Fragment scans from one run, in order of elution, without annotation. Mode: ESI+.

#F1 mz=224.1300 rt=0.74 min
strong [>33%] | 224.1279
medium [8-33%] | 121.0647; 165.0544
weak [<8%] | 91.0545; 93.0699; 119.0488; 164.9575; 167.1544; 188.1070; 206.1168

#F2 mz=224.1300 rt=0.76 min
strong [>33%] | 164.0858; 206.2094
medium [8-33%] | 138.1648; 150.1952; 165.0629; 166.2056; 180.2200; 181.2069; 207.2546
weak [<8%] | 153.0135

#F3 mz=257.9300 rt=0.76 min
strong [>33%] | 257.9325
medium [8-33%] | 94.0548; 98.9755; 112.1027; 187.1485; 214.9556; 232.8825; 234.8973; 244.0949; 250.9223

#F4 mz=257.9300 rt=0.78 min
strong [>33%] | 241.2946
medium [8-33%] | 101.0772; 159.2068; 165.8562; 174.1361; 199.1552; 217.0802; 217.8000; 223.2848; 230.1739

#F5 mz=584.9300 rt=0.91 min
strong [>33%] | 487.2121; 524.9932; 566.8635; 567.6052; 568.4488
medium [8-33%] | 497.1847; 526.2030; 528.6276; 541.3878; 563.2488

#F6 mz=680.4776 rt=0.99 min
strong [>33%] | 620.5403; 624.6438; 636.0877; 662.6259
medium [8-33%] | 495.3846; 599.6115; 606.9756; 614.5735; 625.5626; 663.4075

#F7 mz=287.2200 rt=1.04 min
strong [>33%] | 227.2755; 245.2238; 269.2059
medium [8-33%] | 177.2014; 242.1784; 243.1421; 245.9555; 252.1732; 270.2917; 272.1467

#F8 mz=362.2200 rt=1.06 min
strong [>33%] | 317.2617; 344.2456; 345.1995
medium [8-33%] | 219.2646; 281.2906; 299.2909; 302.1614; 303.0798; 321.0593; 327.3282

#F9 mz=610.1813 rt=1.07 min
strong [>33%] | 355.0695
medium [8-33%] | 149.0447; 221.0839; 239.0944; 281.0510; 285.0094; 299.0616; 400.9845; 415.0363; 418.9949

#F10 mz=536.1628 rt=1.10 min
strong [>33%] | 149.0446; 281.0508; 299.0614; 415.0360
medium [8-33%] | 167.0551; 221.0839; 223.0632; 344.9756; 359.0280
weak [<8%] | 341.0174

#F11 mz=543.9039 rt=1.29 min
strong [>33%] | 499.1002; 526.3598; 527.2677
medium [8-33%] | 416.4436; 445.3527; 486.4559; 487.3890; 500.1701; 525.4669; 537.1735

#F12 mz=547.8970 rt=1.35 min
strong [>33%] | 529.6974; 530.5819; 531.5526
medium [8-33%] | 237.2462; 459.0547; 488.1493; 489.7700; 502.7616; 503.5687; 504.2614

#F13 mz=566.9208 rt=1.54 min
strong [>33%] | 507.1820; 526.1162; 549.3708
medium [8-33%] | 437.4663; 469.3640; 522.2666; 523.3151; 525.2050; 548.5363; 550.4573

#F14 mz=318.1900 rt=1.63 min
strong [>33%] | 273.2672; 300.2837; 301.3487
medium [8-33%] | 158.1332; 257.7698; 259.1425; 260.1898; 273.9032; 274.7817; 290.3011

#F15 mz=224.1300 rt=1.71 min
strong [>33%] | 207.2620
medium [8-33%] | 57.0035; 99.0872; 125.0909; 154.1745; 165.1653; 183.1076; 184.1253; 189.2238; 209.0999

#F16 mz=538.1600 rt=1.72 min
strong [>33%] | 149.0446; 281.0508; 283.0481; 299.0613; 300.0620; 301.0584; 417.0342
medium [8-33%] | 167.0552; 346.9736; 361.0251

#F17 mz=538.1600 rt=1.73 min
strong [>33%] | 505.2388; 521.3145
medium [8-33%] | 283.1658; 520.6796
weak [<8%] | 281.1270; 282.2303; 504.0892; 519.8510; 522.1418

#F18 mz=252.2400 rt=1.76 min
strong [>33%] | 140.1559; 234.2809; 235.2039
medium [8-33%] | 211.0892
weak [<8%] | 117.1598; 152.0844; 191.2136; 196.2261; 217.0881; 229.2097

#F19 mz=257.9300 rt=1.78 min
strong [>33%] | 257.9325
medium [8-33%] | 113.0598; 138.8443; 154.9435; 160.0296; 179.8900; 223.1337; 234.8980; 255.1893

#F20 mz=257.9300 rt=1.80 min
strong [>33%] | 197.1630; 241.2460
medium [8-33%] | 156.9645; 183.8020; 213.2380; 214.9025; 215.9477; 217.1313; 239.2564; 242.0155

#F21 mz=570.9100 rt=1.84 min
strong [>33%] | 507.9213; 511.0390; 525.7816; 526.9443; 530.0807; 552.6215; 553.5233; 554.4414
medium [8-33%] | 437.3079; 473.1620

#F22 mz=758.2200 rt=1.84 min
strong [>33%] | 149.0446; 281.0506; 299.0613; 355.0693; 359.0283; 415.0357; 429.0885
medium [8-33%] | 221.0835; 239.0943; 341.0175

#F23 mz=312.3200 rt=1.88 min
strong [>33%] | 249.2901; 252.1789; 295.3366
medium [8-33%] | 97.1282; 138.1286; 144.9268; 179.2044; 240.1287; 268.2969; 303.9915

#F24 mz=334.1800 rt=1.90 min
strong [>33%] | 299.0845; 316.3696
medium [8-33%] | 113.1092; 236.2994; 265.8530; 275.1424; 276.3000; 291.1660; 293.0598; 317.3230

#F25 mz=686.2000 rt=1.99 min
strong [>33%] | 149.0448; 225.0421; 355.0696; 356.0709; 357.0670; 359.0278; 360.0281; 361.0253; 429.0885; 431.0856

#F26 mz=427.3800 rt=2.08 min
strong [>33%] | 269.3283
medium [8-33%] | 129.0627; 185.2130; 409.2833; 410.2611
weak [<8%] | 267.9603; 283.2953; 367.3287; 383.1816; 385.3154

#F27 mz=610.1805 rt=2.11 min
strong [>33%] | 355.0691
medium [8-33%] | 149.0446; 221.0837; 239.0942; 281.0504; 285.0091; 299.0614; 400.9835; 415.0355
weak [<8%] | 418.9947

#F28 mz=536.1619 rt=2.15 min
strong [>33%] | 149.0446; 281.0507; 299.0613; 415.0358
medium [8-33%] | 167.0551; 221.0838; 223.0632; 344.9756; 359.0280
weak [<8%] | 341.0169

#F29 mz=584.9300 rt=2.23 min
strong [>33%] | 521.7921; 539.9554; 566.9934; 568.1379
medium [8-33%] | 478.5547; 525.2236; 528.5710; 541.0353; 542.8807; 549.4001

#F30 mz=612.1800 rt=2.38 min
strong [>33%] | 355.0694; 356.0703; 357.0669
medium [8-33%] | 149.0445; 221.0838; 239.0944; 285.0091; 287.0063; 299.0615; 301.0588

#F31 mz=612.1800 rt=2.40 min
strong [>33%] | 355.1961; 356.1770; 357.2058
medium [8-33%] | 579.4352; 595.3592
weak [<8%] | 221.2247; 281.1569; 283.2933; 371.2968; 373.2325

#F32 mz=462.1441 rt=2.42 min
strong [>33%] | 445.2251
medium [8-33%] | 399.2526; 444.0703
weak [<8%] | 341.2109; 377.2619; 381.3772; 402.1567; 417.2664; 426.5057; 445.9594

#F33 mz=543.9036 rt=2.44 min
strong [>33%] | 481.4571; 484.2285; 495.5679; 499.1346; 500.2327; 502.1659; 508.4178; 525.6424; 526.4528; 527.1984

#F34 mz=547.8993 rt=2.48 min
strong [>33%] | 450.2675; 485.3692; 503.3624; 525.0714; 529.8203; 530.6371; 531.6323
medium [8-33%] | 489.4075; 504.4798; 507.1697

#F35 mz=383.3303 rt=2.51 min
strong [>33%] | 383.3304
medium [8-33%] | 327.0779
weak [<8%] | 106.9117; 160.7998; 161.0949; 164.9204; 247.2418; 348.6646; 355.3758; 365.3206

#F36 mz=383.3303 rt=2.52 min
strong [>33%] | 327.1921; 365.3550
medium [8-33%] | 267.2952; 285.0640; 323.0628; 325.2979; 337.3950; 338.3537; 355.7641; 366.2278

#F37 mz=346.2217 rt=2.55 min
strong [>33%] | 301.3402; 329.3262
medium [8-33%] | 183.1935; 300.2989; 302.3588; 310.2782; 328.3694
weak [<8%] | 139.1556; 230.8359; 286.3285

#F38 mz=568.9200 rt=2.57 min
strong [>33%] | 471.2091; 550.5021; 551.4464
medium [8-33%] | 437.4400; 505.3465; 511.4640; 524.2330; 528.1448; 533.5079; 552.4226

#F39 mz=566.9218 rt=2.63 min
strong [>33%] | 469.1134; 485.3943; 503.4158; 522.4409; 526.1842; 548.4619; 549.4619; 550.5649
medium [8-33%] | 504.4531; 521.5767

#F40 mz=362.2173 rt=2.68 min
strong [>33%] | 136.0617
weak [<8%] | 97.0282; 97.0648; 105.1446; 113.0598; 117.0193; 123.0799; 141.0897; 142.0285; 211.1288

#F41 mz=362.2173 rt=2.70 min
strong [>33%] | 299.2273; 317.3542; 344.3380; 345.3382
medium [8-33%] | 232.2319; 281.2265; 316.3852; 318.3364; 327.3150; 354.0545

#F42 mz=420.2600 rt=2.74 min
strong [>33%] | 291.2508; 357.3460; 375.3218; 402.3831; 403.3573
medium [8-33%] | 318.3239; 376.3998; 385.3765; 388.3641; 411.8775

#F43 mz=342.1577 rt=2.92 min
strong [>33%] | 325.3208
medium [8-33%] | 213.0247; 297.3702
weak [<8%] | 195.0503; 213.9982; 279.2451; 286.2176; 310.3244; 326.1350; 333.9449

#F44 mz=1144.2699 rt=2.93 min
strong [>33%] | 961.5509; 1109.6122; 1127.4888
medium [8-33%] | 385.2791; 577.3815; 769.5164; 1136.0564
weak [<8%] | 635.4779; 921.8075; 1081.1969

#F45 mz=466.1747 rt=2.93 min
strong [>33%] | 179.0465; 393.0858; 410.1205
medium [8-33%] | 99.0444; 133.0855; 180.0501; 337.0220; 409.1180
weak [<8%] | 449.1498; 466.1814

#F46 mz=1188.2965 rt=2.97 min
strong [>33%] | 1153.7076
medium [8-33%] | 1064.3507; 1109.6451; 1170.9567
weak [<8%] | 640.8822; 778.9698; 788.8103; 960.4181; 1126.7400; 1171.5765

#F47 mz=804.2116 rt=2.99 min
strong [>33%] | 619.7714; 769.4156; 787.5315
medium [8-33%] | 786.7200; 796.2782
weak [<8%] | 601.7145; 618.7960; 621.5577; 741.3203; 760.6156

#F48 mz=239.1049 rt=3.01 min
strong [>33%] | 221.2376
medium [8-33%] | 197.1866
weak [<8%] | 151.1024; 153.1028; 155.0430; 181.1461; 182.9937; 203.1843; 222.0356

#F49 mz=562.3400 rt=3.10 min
strong [>33%] | 545.4868; 554.0286
medium [8-33%] | 544.4976
weak [<8%] | 517.4866; 527.4860; 546.5522; 551.2431

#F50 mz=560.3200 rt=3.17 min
strong [>33%] | 133.0858; 155.0700; 543.2999
medium [8-33%] | 99.0441; 111.0440; 173.0806; 177.1118; 199.0959; 261.1331; 305.1589

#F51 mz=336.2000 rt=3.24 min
strong [>33%] | 169.1595; 251.2862; 301.3300; 318.3359; 319.2711
medium [8-33%] | 101.1299; 123.1151; 201.1986; 303.1926; 304.3392

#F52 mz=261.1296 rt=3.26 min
strong [>33%] | 63.0383; 109.8470; 158.1763; 176.0009; 211.0821; 216.1248; 221.2443; 226.1095; 230.0423; 232.0281

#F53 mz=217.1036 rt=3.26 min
strong [>33%] | 83.1052; 134.8695; 145.0636; 157.1008; 168.0221; 170.1612; 199.2089; 200.2566
medium [8-33%] | 57.9478; 154.1804

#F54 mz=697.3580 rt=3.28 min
strong [>33%] | 533.1438; 615.2868; 679.6552; 680.6180
medium [8-33%] | 637.4194; 688.5988
weak [<8%] | 599.7407; 653.2627; 681.4731; 689.3632

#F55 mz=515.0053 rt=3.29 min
strong [>33%] | 104.9923; 186.9951; 268.9982

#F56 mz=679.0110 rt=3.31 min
strong [>33%] | 186.9950; 268.9981
medium [8-33%] | 104.9922

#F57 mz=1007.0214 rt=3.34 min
strong [>33%] | 843.1479
medium [8-33%] | 679.1711; 925.3370
weak [<8%] | 515.2604; 544.5552; 680.8107; 761.3113; 841.9797; 981.0431; 1001.4508

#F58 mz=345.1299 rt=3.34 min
strong [>33%] | 104.9923; 213.0518; 271.0942; 345.1287
medium [8-33%] | 123.0415; 137.0568; 180.8941; 197.0781; 213.1096; 262.9811

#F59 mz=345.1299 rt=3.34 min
strong [>33%] | 271.1967
medium [8-33%] | 213.1236; 263.1227
weak [<8%] | 123.0768; 137.0960; 139.1454; 199.1692; 213.8860; 272.0797; 328.3792

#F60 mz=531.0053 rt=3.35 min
strong [>33%] | 104.9923; 144.9848; 186.9950; 203.0648; 226.9875
medium [8-33%] | 120.9661; 128.9533; 202.9693; 268.9990; 301.9099

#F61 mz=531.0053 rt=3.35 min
strong [>33%] | 449.0529; 473.2188; 487.1287
medium [8-33%] | 367.1781; 523.0267
weak [<8%] | 325.3626; 401.3559; 433.1190; 471.4240; 514.3904

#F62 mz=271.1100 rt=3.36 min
strong [>33%] | 197.0779; 271.1136
medium [8-33%] | 104.9922; 123.0414; 128.9534; 189.0494
weak [<8%] | 106.9967; 125.0210; 132.9870; 137.0571

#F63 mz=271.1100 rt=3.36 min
strong [>33%] | 197.1189
medium [8-33%] | 125.0786; 137.1313; 189.0231; 213.2006; 253.2714
weak [<8%] | 197.9590; 211.1573; 239.2523; 254.2083

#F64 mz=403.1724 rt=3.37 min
strong [>33%] | 271.0942; 403.1690
medium [8-33%] | 123.0416; 137.0569; 181.0835; 197.0779; 199.0364; 211.0932; 255.1194; 329.1582

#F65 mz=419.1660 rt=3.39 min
strong [>33%] | 271.2563; 345.3519
medium [8-33%] | 213.0952; 227.2154; 285.2902; 287.3573; 361.3669; 387.4198
weak [<8%] | 199.2543; 315.9780

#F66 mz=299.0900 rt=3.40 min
strong [>33%] | 299.0889
medium [8-33%] | 140.1432; 217.0806; 225.0517
weak [<8%] | 106.9137; 111.1142; 139.9462; 186.1247; 202.1977; 256.9010

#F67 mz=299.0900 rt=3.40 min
strong [>33%] | 225.2186; 281.3276
medium [8-33%] | 241.2364; 253.7711; 282.2929
weak [<8%] | 141.0551; 180.8321; 209.1692; 239.3022; 297.3102

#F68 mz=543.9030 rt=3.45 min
strong [>33%] | 499.3631; 525.4691; 526.3194; 527.4210
medium [8-33%] | 455.4803; 463.3770; 500.1258; 508.2914; 511.5284; 535.6997

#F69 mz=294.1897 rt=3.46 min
strong [>33%] | 276.2213
medium [8-33%] | 123.1455; 214.1021; 221.2585; 231.0227; 240.0267; 262.3114
weak [<8%] | 107.9064; 144.8434; 259.2603

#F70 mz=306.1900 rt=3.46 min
strong [>33%] | 97.1015; 115.1098; 217.2644; 218.1422; 258.2365; 262.2674; 287.1420
medium [8-33%] | 187.2416; 201.0834; 249.9182

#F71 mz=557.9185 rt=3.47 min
strong [>33%] | 526.0844
medium [8-33%] | 526.9099; 541.5522
weak [<8%] | 498.3696; 513.4434; 523.6116; 534.1360; 539.2626; 540.3179; 543.8481

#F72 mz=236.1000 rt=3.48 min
strong [>33%] | 97.0886; 178.0624; 219.1015
weak [<8%] | 150.0312; 177.0546; 190.0622

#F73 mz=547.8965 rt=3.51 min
strong [>33%] | 504.0863; 529.6802; 530.5144; 531.2846; 538.9720
medium [8-33%] | 329.3009; 366.7546; 458.2880; 464.1236; 502.7074

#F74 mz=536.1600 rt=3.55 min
strong [>33%] | 149.0446; 281.0507; 299.0614; 415.0359
medium [8-33%] | 167.0552; 221.0836; 223.0630; 344.9757; 359.0279
weak [<8%] | 341.0172

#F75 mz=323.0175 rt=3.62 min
strong [>33%] | 305.3112
medium [8-33%] | 151.1911; 156.8169; 211.1169; 219.9635; 231.2725; 247.2476; 263.2657; 265.2647; 277.3200

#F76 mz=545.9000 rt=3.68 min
strong [>33%] | 528.3201
medium [8-33%] | 426.3235; 448.1907; 458.3581; 501.2567; 514.5000; 527.3997; 529.1883; 537.1049; 538.0415

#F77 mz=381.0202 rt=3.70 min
strong [>33%] | 363.2941
medium [8-33%] | 364.1967
weak [<8%] | 239.9959; 297.0782; 307.3356; 320.9958; 337.3184; 338.7239; 353.1183; 362.3221

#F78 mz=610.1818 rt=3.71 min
strong [>33%] | 355.0696; 356.0702
medium [8-33%] | 149.0449; 221.0842; 222.0843; 239.0946; 285.0094; 286.0095; 299.0616; 300.0621

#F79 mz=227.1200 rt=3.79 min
strong [>33%] | 151.0727
medium [8-33%] | 165.0883; 195.0987
weak [<8%] | 123.0804; 123.1168; 139.0726; 169.0858; 191.1066; 197.1144

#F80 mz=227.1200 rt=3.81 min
strong [>33%] | 151.1317; 169.2015
medium [8-33%] | 197.2360; 209.2630
weak [<8%] | 167.2046; 170.1983; 191.2318; 210.2024

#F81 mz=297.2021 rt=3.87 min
strong [>33%] | 227.1923
medium [8-33%] | 195.2278; 227.8609; 265.3291
weak [<8%] | 279.3212

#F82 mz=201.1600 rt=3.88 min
strong [>33%] | 74.1045; 156.1348; 171.2068; 183.1652
medium [8-33%] | 111.1396; 168.1425
weak [<8%] | 112.1185; 128.1359; 145.1639; 157.1319

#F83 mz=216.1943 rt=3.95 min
strong [>33%] | 160.1987
medium [8-33%] | 69.9372; 71.9471; 113.1497; 163.1259; 170.0610; 182.2342; 197.2130
weak [<8%] | 116.8435; 119.0986

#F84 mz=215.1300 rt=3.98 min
strong [>33%] | 74.0998; 121.0926; 123.1021; 155.1973; 157.2040
medium [8-33%] | 198.2552
weak [<8%] | 121.8471; 159.1154; 168.2039; 170.8446

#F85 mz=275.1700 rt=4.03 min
strong [>33%] | 258.2694
medium [8-33%] | 217.1599; 240.2604; 257.2123
weak [<8%] | 147.0643; 185.1843; 186.1916; 230.2593; 233.2936; 239.1691

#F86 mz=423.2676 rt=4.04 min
strong [>33%] | 342.3974; 360.3984; 363.3449; 405.4473; 406.3109; 414.9923
medium [8-33%] | 170.1750; 302.2973; 377.4037; 391.3770

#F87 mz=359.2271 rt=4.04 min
strong [>33%] | 143.1598
medium [8-33%] | 271.2397; 285.2490; 342.2932
weak [<8%] | 123.1495; 197.1641; 211.1837; 213.1892; 255.2875; 341.3757

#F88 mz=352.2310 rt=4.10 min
strong [>33%] | 290.2167; 335.3703
medium [8-33%] | 111.1091; 113.1471; 114.1198; 131.0767; 256.3207; 279.2490; 293.2316; 307.3292

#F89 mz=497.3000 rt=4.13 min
strong [>33%] | 195.0984
medium [8-33%] | 151.0724; 163.0722; 165.0880; 227.1250; 239.1246; 271.1508
weak [<8%] | 241.1403

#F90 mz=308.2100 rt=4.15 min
strong [>33%] | 245.2264; 290.3354; 291.2709
medium [8-33%] | 97.1170; 99.0427; 101.1353; 145.0774; 248.2386; 263.0735; 273.2168

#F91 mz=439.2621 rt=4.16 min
strong [>33%] | 375.3557; 409.3625
medium [8-33%] | 363.4307; 381.4425; 383.3648; 407.3175; 421.4427
weak [<8%] | 239.1527; 376.4182; 379.3560

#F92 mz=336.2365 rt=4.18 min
strong [>33%] | 123.1014; 291.2129; 318.3474; 319.3113
medium [8-33%] | 101.0830; 115.0703; 141.0767; 215.1931; 301.3479
weak [<8%] | 273.2701

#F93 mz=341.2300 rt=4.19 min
strong [>33%] | 195.0986; 271.1512; 341.2289
medium [8-33%] | 165.0882; 277.1769
weak [<8%] | 209.0783; 239.1249; 241.1406; 247.1662; 309.2029

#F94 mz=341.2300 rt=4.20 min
strong [>33%] | 271.1797
medium [8-33%] | 195.1272; 271.9128; 277.2510
weak [<8%] | 195.9056; 209.1542; 239.1838; 267.2337; 309.3105; 323.3299

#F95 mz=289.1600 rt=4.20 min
strong [>33%] | 106.1034; 106.9140; 135.8877; 157.1415; 198.9687; 221.8149; 283.9283

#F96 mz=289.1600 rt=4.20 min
strong [>33%] | 271.2190; 272.2048
medium [8-33%] | 158.1283; 217.2193; 225.2024; 228.2012; 232.1804; 245.3084; 254.3216; 283.7881

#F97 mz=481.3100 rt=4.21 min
strong [>33%] | 369.3270; 405.3112; 463.4535; 473.0150
medium [8-33%] | 157.0954; 239.1709; 265.2634; 387.4034; 393.4059; 423.3954

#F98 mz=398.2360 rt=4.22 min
strong [>33%] | 338.4130; 362.8206; 363.4499; 380.4575; 389.3864
medium [8-33%] | 279.2258; 322.9435; 329.3771; 335.3788; 390.0654

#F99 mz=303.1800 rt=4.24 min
strong [>33%] | 271.3129
medium [8-33%] | 93.1197; 135.0414; 140.0290; 170.9884; 203.2153; 204.2189; 243.2795; 272.7433; 286.3571

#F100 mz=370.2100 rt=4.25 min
strong [>33%] | 353.2679
medium [8-33%] | 177.1468; 265.2046
weak [<8%] | 89.0577; 133.0823; 221.1934; 352.4030; 354.3489

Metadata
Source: Homo sapiens
Instrument: LTQ Orbitrap Velos
Sample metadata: material: primary human airway epithelial cells; method: lipidomics LC-MS/MS positive mode, HSS T3 column, LTQ Orbitrap Velos; time: 48 h; treatment: mock infection
Data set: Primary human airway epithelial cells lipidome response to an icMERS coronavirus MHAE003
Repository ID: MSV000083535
